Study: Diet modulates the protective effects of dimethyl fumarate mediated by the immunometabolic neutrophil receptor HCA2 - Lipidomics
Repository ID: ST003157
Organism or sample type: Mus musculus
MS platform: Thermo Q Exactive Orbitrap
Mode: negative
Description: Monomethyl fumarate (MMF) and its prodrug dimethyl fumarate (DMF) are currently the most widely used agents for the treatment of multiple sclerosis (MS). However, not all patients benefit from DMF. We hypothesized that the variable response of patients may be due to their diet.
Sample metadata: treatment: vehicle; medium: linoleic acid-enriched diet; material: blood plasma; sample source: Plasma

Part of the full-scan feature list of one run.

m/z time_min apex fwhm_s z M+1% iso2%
784.551 11.83 5.5e5 24 1 41 -
1002.538 11.83 4.4e5 20 1 45 40
842.535 11.83 4.4e5 13 1 61 -
1586.149 11.83 4.1e5 14 1 110 77
841.650 11.83 3.2e5 16 1 51 -
2615.782 11.83 2.8e5 23 1 146 -
1766.177 11.83 2.0e5 44 1 104 -
874.604 11.83 1.8e5 27 - - -
1727.183 11.83 1.6e5 26 1 77 -
888.586 11.83 1.1e5 14 - - -
2565.779 11.83 1.1e5 16 - - -
970.585 11.83 1.1e5 26 - - -
1883.127 11.83 9.3e4 19 - - -
2702.748 11.83 8.9e4 16 - - -
2672.769 11.83 8.9e4 20 - - -
2577.771 11.83 8.6e4 23 1 151 -
810.567 11.88 7.6e5 19 1 42 -
838.598 11.88 7.6e5 16 1 55 -
1576.189 11.88 3.7e5 19 1 91 50
1070.528 11.88 2.3e5 29 - - -
954.569 11.88 2.3e5 30 - - -
835.605 11.88 1.5e5 13 - - -
1470.872 11.88 1.5e5 12 - - -
941.590 11.88 1.4e5 22 - - -
1795.166 11.88 1.3e5 30 1 95 -
1964.161 11.88 1.3e5 20 1 101 -
2657.759 11.88 1.1e5 16 1 97 102
2605.770 11.88 9.1e4 23 - - -
2631.741 11.88 8.2e4 33 1 96 -
704.562 11.93 7.3e5 19 1 44 -
1779.180 11.93 3.1e5 40 1 61 -
2683.764 11.93 1.6e5 27 1 153 -
2752.759 11.93 1.5e5 19 1 93 87
968.623 11.93 1.2e5 26 1 55 -
1155.605 11.93 1.1e5 23 - - -
1036.612 11.93 1.1e5 21 - - -
1834.165 11.93 8.9e4 27 - - -
2727.744 11.93 8.3e4 15 - - -
2415.798 11.93 8.1e4 12 - - -
850.644 11.98 1.0e6 12 1 50 -
1872.176 11.98 5.7e5 27 1 106 73
1602.205 11.98 5.4e5 19 1 104 -
804.636 11.98 4.2e5 12 1 57 -
1940.165 11.98 3.1e5 23 1 107 72
914.566 11.98 2.5e5 33 1 58 46
2008.153 11.98 2.1e5 22 1 79 66
1740.207 11.98 2.1e5 27 - - -
982.555 11.98 2.0e5 43 1 60 42
1846.165 11.98 2.0e5 40 1 103 66
1862.150 11.98 1.2e5 30 1 98 71
1914.149 11.98 1.1e5 18 1 88 -
1142.577 11.98 1.1e5 20 - - -
1009.578 11.98 1.1e5 21 1 74 -
362.167 11.98 9.6e4 64 - - -
909.644 11.98 8.6e4 18 - - -
1122.546 11.98 8.4e4 23 - - -
1890.172 11.98 8.4e4 12 - - -
1887.201 11.98 8.2e4 12 - - -
1932.136 11.98 7.8e4 24 - - -
1466.875 12.03 9.4e5 15 1 87 40
1128.560 12.03 7.3e5 33 1 62 18
936.597 12.03 4.5e5 18 1 57 -
808.586 12.03 3.0e5 15 1 51 -
1006.600 12.03 2.3e5 32 1 55 -
1681.224 12.03 2.2e5 30 - - -
815.632 12.03 1.9e5 15 - - -
1050.543 12.03 1.4e5 23 - - -
1074.589 12.03 1.4e5 30 1 63 -
1748.212 12.03 1.3e5 15 1 120 -
1818.200 12.03 1.2e5 30 - - -
2076.142 12.03 1.1e5 20 1 99 71
1077.561 12.03 1.0e5 27 - - -
812.628 12.03 1.0e5 12 - - -
1072.576 12.03 9.5e4 16 - - -
752.562 12.08 4.7e5 16 1 49 -
1004.585 12.08 1.6e5 18 1 63 -
1415.866 12.08 1.4e5 12 - - -
1118.530 12.08 1.1e5 21 - - -
1139.516 12.08 9.7e4 18 - - -
780.558 12.08 9.5e4 12 - - -
1206.504 12.08 8.1e4 21 - - -
1104.602 12.08 6.9e4 20 - - -
860.591 12.08 6.8e4 15 - - -
1186.520 12.08 5.4e4 12 - - -
901.585 12.14 4.0e5 15 1 48 -
1196.547 12.14 3.9e5 27 1 57 21
786.614 12.14 3.2e5 12 1 50 -
740.608 12.14 2.6e5 15 1 50 -
1264.532 12.14 2.4e5 27 1 58 26
674.515 12.14 2.0e5 15 - - -
521.495 12.14 1.8e5 11 - - -
1035.560 12.14 1.4e5 23 - - -
1332.523 12.14 1.3e5 21 1 67 -
798.647 12.14 1.2e5 12 - - -
1145.551 12.14 7.3e4 20 - - -
845.655 12.14 7.1e4 12 - - -
1400.509 12.14 7.0e4 11 - - -
1278.549 12.14 6.3e4 15 - - -
1025.560 12.19 5.6e5 15 1 48 -
860.545 12.19 3.7e5 11 1 51 -
